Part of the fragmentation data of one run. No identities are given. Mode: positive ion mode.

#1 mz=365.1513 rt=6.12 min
157.100  77
159.850  50
161.141  100
171.097  57
187.029  53
206.131  62
209.116  83
210.950  87
272.174  62
274.797  88
303.228  68
320.182  100
325.180  63
327.203  70
350.208  60
352.267  83
363.158  78
363.213  83

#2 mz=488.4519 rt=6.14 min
98.098  48
105.075  48
146.116  44
169.091  54
177.954  51
201.169  50
206.245  48
236.149  56
294.318  45
324.276  61
338.335  75
380.100  51
382.375  52
444.281  45
468.371  50
485.267  51
485.298  52
486.375  100

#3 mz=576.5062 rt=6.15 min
88.925  59
177.113  58
188.103  49
214.897  54
219.142  68
254.146  59
266.982  57
292.297  48
313.202  49
314.126  48
320.327  48
320.347  52
401.923  51
426.390  100
433.500  59
534.144  51
537.336  52
574.182  86

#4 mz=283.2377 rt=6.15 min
107.082  24
109.105  44
148.137  36
149.139  57
175.138  36
179.102  51
182.004  52
221.221  36
235.195  42
245.216  33
246.223  57
247.243  37
248.235  39
264.895  48
265.229  45
274.137  26
281.168  100

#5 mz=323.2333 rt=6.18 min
98.971  47
137.130  45
149.080  88
150.139  56
167.107  52
174.164  71
175.111  56
233.921  59
236.170  69
236.966  56
263.239  44
281.164  75
285.273  56
288.259  55
295.196  51
321.141  59
321.200  92
321.233  100

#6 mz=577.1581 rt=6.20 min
121.026  46
132.140  40
148.940  42
148.986  42
149.023  100
150.025  77
189.125  49
216.817  46
238.183  41
255.229  41
338.337  65
361.199  41
385.095  72
393.189  39
428.723  50
432.233  46
492.102  39
565.002  45

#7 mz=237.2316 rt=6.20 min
102.946  78
111.118  61
113.099  72
123.116  69
124.883  31
126.020  100
138.138  66
144.048  56
163.151  48
177.959  62
179.169  52
185.134  72
191.111  53
196.079  50
213.077  67
219.210  67
220.212  62
235.213  77

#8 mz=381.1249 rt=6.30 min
207.098  90
219.118  90
223.074  81
224.131  66
233.125  64
275.173  78
287.230  59
293.172  66
321.234  64
327.117  71
330.158  100
333.137  63
334.141  86
339.161  75
345.280  73
365.264  68
379.208  78
379.248  75

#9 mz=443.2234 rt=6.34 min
95.047  63
99.046  68
115.046  75
130.048  60
142.939  99
235.073  88
255.191  68
263.879  75
273.045  62
338.349  76
348.223  78
366.154  71
380.201  65
381.277  60
390.172  60
398.181  100
419.176  59
436.963  60

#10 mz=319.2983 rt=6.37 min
95.086  62
143.854  90
164.863  59
171.121  57
203.143  71
211.147  79
245.063  62
274.190  71
280.197  78
290.127  72
293.210  72
301.003  100
302.192  86
303.235  100
316.833  52
317.111  79
317.210  64

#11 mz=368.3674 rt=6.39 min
91.055  19
97.101  22
105.071  20
119.088  18
147.117  19
159.009  19
179.142  18
197.159  19
201.031  21
257.150  19
327.087  21
327.196  100
328.209  38
328.692  22
329.237  19
346.206  38
351.336  19
366.329  21

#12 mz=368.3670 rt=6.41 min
104.949  56
112.119  55
141.818  64
179.017  63
192.186  65
233.082  56
265.154  77
270.135  75
283.259  64
296.093  65
301.143  95
309.245  59
327.199  100
345.205  60
351.330  55
366.211  56
366.270  89
366.298  64

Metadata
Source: Homo sapiens
Instrument: maXis
Preparation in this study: Moist swabs (50% ethanol), extracted in ethanol-water (1:1); reverse-phase C18 LC, ESI positive, Bruker maXis Impact MS/MS.
Material: skin swab
Clinical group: healthy
Extract: ethanol-water (1:1)
Method: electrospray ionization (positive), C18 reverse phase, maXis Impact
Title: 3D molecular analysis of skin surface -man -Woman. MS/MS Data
